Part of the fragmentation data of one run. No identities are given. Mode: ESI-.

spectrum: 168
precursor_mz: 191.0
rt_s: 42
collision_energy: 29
ms2:
  84.8: 0.04
  92.9: 0.03
  127.0: 0.07
  128.9: 1.00
  147.0: 0.11
  173.0: 0.07
  191.0: 0.03

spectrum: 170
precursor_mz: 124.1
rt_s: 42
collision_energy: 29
ms2:
  61.7: 1.00
  79.6: 0.83
  91.8: 0.09
  92.7: 0.05
  104.0: 0.13
  104.9: 0.27
  105.9: 0.06
  124.0: 0.20

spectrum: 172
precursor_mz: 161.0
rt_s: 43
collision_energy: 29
ms2:
  100.8: 0.05
  112.8: 0.14
  116.8: 1.00
  130.8: 0.10
  132.8: 0.03
  142.8: 0.05
  160.8: 0.03

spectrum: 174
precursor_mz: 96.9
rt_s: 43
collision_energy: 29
ms2:
  52.7: 0.02
  96.7: 1.00

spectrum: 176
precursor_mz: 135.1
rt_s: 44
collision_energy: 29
ms2:
  74.8: 0.04
  88.8: 0.05
  90.7: 0.66
  115.2: 0.02
  116.0: 0.09
  116.8: 0.14
  134.8: 1.00

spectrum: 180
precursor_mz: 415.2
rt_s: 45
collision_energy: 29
ms2:
  124.8: 0.10
  130.9: 0.08
  142.8: 0.31
  148.9: 0.05
  160.8: 0.29
  166.9: 0.03
  179.0: 1.00
  221.0: 0.21
  233.0: 0.03
  234.8: 0.99
  253.0: 0.80
  263.0: 0.23
  280.9: 0.04
  287.1: 0.26
  305.0: 0.44
  323.1: 0.23
  341.2: 0.04
  397.2: 0.28

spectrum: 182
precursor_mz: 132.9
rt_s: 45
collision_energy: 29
ms2:
  114.9: 0.21
  132.7: 1.00

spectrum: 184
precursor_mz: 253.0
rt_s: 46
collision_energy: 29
ms2:
  86.8: 0.04
  88.8: 0.19
  100.9: 0.23
  112.8: 0.32
  118.9: 0.18
  125.0: 0.03
  130.8: 0.09
  143.0: 0.26
  148.8: 0.05
  160.8: 1.00
  178.9: 0.40

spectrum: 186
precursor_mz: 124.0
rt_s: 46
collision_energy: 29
ms2:
  61.6: 1.00
  79.6: 0.74
  103.9: 0.04
  104.9: 0.09
  123.8: 0.13

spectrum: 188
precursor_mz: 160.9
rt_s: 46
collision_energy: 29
ms2:
  85.8: 0.05
  116.7: 1.00
  117.9: 0.06
  129.8: 0.29
  130.9: 0.05
  160.8: 0.04

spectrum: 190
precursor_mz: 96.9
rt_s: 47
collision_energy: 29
ms2:
  52.9: 0.02
  96.7: 1.00

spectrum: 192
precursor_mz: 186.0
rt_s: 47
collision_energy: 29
ms2:
  90.8: 0.18
  91.8: 0.29
  92.9: 0.20
  115.8: 0.16
  116.8: 0.13
  121.8: 0.13
  122.9: 0.23
  123.8: 0.52
  125.0: 0.15
  134.8: 0.13
  141.0: 0.16
  146.0: 0.14
  146.9: 0.41
  147.9: 0.54
  165.8: 0.34
  166.8: 0.92
  167.9: 1.00
  168.8: 0.12

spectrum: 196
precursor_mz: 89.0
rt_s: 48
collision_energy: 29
ms2:
  74.9: 0.01
  75.9: 0.01
  88.8: 1.00

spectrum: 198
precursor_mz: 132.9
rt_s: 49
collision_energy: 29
ms2:
  88.8: 0.01
  114.8: 0.28
  132.9: 1.00

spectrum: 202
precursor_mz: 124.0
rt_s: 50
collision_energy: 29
ms2:
  59.8: 0.03
  61.8: 1.00
  79.5: 0.73
  91.7: 0.03
  105.0: 0.09
  123.8: 0.20

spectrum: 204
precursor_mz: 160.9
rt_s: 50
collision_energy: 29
ms2:
  112.9: 0.03
  116.6: 1.00
  130.9: 0.05

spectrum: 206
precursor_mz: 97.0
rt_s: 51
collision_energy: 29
ms2:
  52.7: 0.02
  96.7: 1.00

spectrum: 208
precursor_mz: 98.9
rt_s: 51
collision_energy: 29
ms2:
  54.7: 0.04
  98.7: 1.00

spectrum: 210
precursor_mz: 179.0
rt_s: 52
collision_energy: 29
ms2:
  86.7: 0.04
  88.7: 0.19
  112.9: 0.06
  118.8: 0.17
  130.9: 0.07
  134.7: 1.00
  142.9: 0.28
  148.9: 0.05
  161.0: 0.41

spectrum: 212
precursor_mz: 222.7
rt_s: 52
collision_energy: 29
ms2:
  178.7: 1.00
  186.0: 0.03
  199.8: 0.07
  204.9: 0.10
  208.9: 0.10
  223.0: 0.12

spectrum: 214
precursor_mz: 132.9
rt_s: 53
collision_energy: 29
ms2:
  86.8: 0.01
  88.6: 0.02
  114.7: 0.35
  132.9: 1.00

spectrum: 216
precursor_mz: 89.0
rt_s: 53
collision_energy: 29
ms2:
  70.9: 0.01
  88.7: 1.00

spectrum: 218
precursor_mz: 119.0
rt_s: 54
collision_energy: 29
ms2:
  57.8: 0.02
  58.8: 0.04
  72.6: 0.02
  73.8: 0.10
  74.7: 0.39
  85.9: 0.02
  88.8: 0.03
  90.0: 0.04
  90.7: 0.03
  100.8: 0.36
  118.9: 1.00

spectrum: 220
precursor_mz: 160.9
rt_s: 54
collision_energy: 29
ms2:
  88.8: 0.04
  96.8: 0.04
  100.9: 0.03
  112.8: 0.05
  116.7: 1.00
  130.9: 0.09
  132.9: 0.04

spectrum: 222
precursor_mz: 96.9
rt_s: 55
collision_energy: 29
ms2:
  52.8: 0.02
  96.7: 1.00

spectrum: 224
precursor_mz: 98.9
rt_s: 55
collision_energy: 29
ms2:
  54.6: 0.04
  98.6: 1.00

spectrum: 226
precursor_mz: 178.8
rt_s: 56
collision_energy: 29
ms2:
  86.9: 0.04
  88.9: 0.12
  118.8: 0.11
  130.9: 0.04
  134.7: 1.00
  142.9: 0.19
  160.9: 0.34

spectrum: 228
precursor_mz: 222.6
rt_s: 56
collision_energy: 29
ms2:
  178.6: 1.00
  199.8: 0.06
  205.0: 0.08
  208.8: 0.11
  209.8: 0.07
  222.9: 0.31

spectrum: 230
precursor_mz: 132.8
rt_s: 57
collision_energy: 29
ms2:
  88.9: 0.03
  114.7: 0.37
  132.8: 1.00

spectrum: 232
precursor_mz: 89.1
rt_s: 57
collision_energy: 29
ms2:
  87.9: 0.15
  88.8: 1.00

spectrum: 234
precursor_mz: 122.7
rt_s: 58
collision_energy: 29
ms2:
  58.9: 0.04
  59.7: 0.03
  77.8: 0.04
  93.7: 0.06
  101.7: 0.04
  104.0: 0.08
  104.8: 0.03
  122.7: 1.00

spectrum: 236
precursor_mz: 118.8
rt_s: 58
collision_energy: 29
ms2:
  59.2: 0.02
  72.8: 0.02
  74.1: 0.07
  74.7: 0.29
  88.8: 0.04
  90.0: 0.04
  90.9: 0.02
  100.8: 0.35
  118.8: 1.00

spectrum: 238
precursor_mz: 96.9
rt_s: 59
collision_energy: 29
ms2:
  52.7: 0.02
  96.7: 1.00

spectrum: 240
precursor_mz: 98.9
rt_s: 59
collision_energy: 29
ms2:
  54.8: 0.03
  98.7: 1.00

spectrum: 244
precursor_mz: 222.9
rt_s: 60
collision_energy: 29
ms2:
  100.9: 0.11
  159.0: 0.05
  161.0: 1.00
  178.7: 0.72
  179.9: 0.04
  204.9: 0.03
  208.9: 0.04
  223.0: 0.04

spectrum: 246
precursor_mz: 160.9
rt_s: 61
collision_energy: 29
ms2:
  58.8: 0.04
  72.8: 0.04
  84.7: 0.03
  88.9: 0.05
  96.8: 0.06
  100.8: 0.07
  113.0: 0.07
  116.7: 1.00
  130.1: 0.03
  130.9: 0.17
  132.6: 0.09
  142.9: 0.07
  161.0: 0.04

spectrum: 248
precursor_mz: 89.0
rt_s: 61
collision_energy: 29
ms2:
  87.8: 0.14
  88.8: 1.00

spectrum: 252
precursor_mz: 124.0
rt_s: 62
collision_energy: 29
ms2:
  61.8: 1.00
  79.1: 0.13
  79.8: 0.50
  91.9: 0.04
  103.8: 0.08
  104.9: 0.14
  123.8: 0.32

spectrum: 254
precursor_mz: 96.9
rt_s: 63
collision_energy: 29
ms2:
  52.7: 0.02
  96.7: 1.00

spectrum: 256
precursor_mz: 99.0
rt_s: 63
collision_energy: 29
ms2:
  54.8: 0.03
  98.7: 1.00

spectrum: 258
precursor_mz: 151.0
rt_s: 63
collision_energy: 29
ms2:
  99.9: 0.03
  150.8: 1.00

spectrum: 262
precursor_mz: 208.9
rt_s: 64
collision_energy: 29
ms2:
  191.0: 1.00
  208.9: 0.88

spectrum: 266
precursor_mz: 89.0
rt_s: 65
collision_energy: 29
ms2:
  87.9: 0.17
  88.8: 1.00

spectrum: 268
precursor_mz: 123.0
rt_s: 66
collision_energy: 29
ms2:
  58.7: 0.05
  59.5: 0.05
  61.7: 0.03
  79.7: 0.07
  89.9: 0.01
  103.0: 0.02
  103.9: 0.09
  104.8: 0.02
  122.8: 1.00

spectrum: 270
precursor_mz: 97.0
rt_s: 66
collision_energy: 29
ms2:
  52.7: 0.03
  96.7: 1.00

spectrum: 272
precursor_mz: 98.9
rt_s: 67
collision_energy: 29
ms2:
  54.7: 0.04
  98.8: 1.00

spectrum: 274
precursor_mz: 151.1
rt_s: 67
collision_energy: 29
ms2:
  50.6: 0.01
  88.1: 0.01
  88.9: 0.01
  99.0: 0.01
  99.9: 0.12
  103.0: 0.01
  105.9: 0.01
  107.7: 0.01
  112.8: 0.02
  118.8: 0.02
  121.9: 0.06
  123.0: 0.03
  131.0: 0.04
  131.8: 0.03
  133.0: 0.07
  133.9: 0.02
  136.0: 0.02
  151.0: 1.00

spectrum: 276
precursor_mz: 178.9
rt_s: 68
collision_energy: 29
ms2:
  86.7: 0.04
  88.8: 0.12
  106.7: 0.03
  112.9: 0.04
  118.8: 0.09
  131.0: 0.04
  134.7: 1.00
  143.0: 0.20
  148.9: 0.04
  160.9: 0.33
  179.0: 0.03

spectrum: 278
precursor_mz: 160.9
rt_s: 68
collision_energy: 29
ms2:
  58.8: 0.05
  70.7: 0.04
  72.8: 0.08
  84.8: 0.03
  88.7: 0.10
  96.8: 0.09
  98.8: 0.05
  100.9: 0.12
  112.9: 0.18
  114.9: 0.03
  116.7: 1.00
  130.2: 0.04
  130.8: 0.33
  132.2: 0.03
  133.0: 0.13
  142.9: 0.14
  161.0: 0.11

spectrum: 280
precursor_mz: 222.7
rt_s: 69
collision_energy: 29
ms2:
  178.6: 1.00
  199.9: 0.05
  204.9: 0.03
  208.7: 0.04
  222.8: 0.11

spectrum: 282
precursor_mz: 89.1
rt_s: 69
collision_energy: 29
ms2:
  70.9: 0.01
  88.8: 1.00

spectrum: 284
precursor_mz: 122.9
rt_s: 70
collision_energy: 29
ms2:
  58.9: 0.04
  59.8: 0.05
  77.8: 0.09
  79.9: 0.01
  93.1: 0.02
  102.0: 0.02
  103.9: 0.13
  104.9: 0.10
  122.8: 1.00

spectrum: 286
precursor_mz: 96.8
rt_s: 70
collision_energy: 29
ms2:
  52.6: 0.02
  96.7: 1.00

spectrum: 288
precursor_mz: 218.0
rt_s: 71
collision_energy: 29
ms2:
  120.9: 1.00

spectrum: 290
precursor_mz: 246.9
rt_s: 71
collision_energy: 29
ms2:
  160.9: 0.37
  203.0: 1.00
  227.9: 0.06

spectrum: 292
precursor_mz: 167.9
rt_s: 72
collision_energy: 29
ms2:
  123.9: 1.00
  147.9: 0.71

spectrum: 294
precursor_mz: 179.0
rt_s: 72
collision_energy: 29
ms2:
  86.9: 0.04
  88.6: 0.17
  92.8: 0.04
  113.0: 0.03
  118.8: 0.15
  130.8: 0.05
  134.7: 1.00
  135.9: 0.06
  143.0: 0.23
  148.8: 0.03
  161.0: 0.41
  162.9: 0.36

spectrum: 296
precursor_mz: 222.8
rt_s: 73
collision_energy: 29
ms2:
  135.0: 0.04
  161.0: 0.04
  178.1: 0.07
  178.7: 1.00
  222.9: 0.07

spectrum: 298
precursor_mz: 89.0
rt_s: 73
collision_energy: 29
ms2:
  74.9: 0.01
  88.8: 1.00

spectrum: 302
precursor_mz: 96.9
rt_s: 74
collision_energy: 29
ms2:
  52.7: 0.02
  96.7: 1.00

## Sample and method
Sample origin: Nicotiana tabacum
Method: LC-MS negative ion mode, Thermo LTQ
Strain: White Burley
Material: leaf
Title: M-CMV infected Nicotiana tabacum
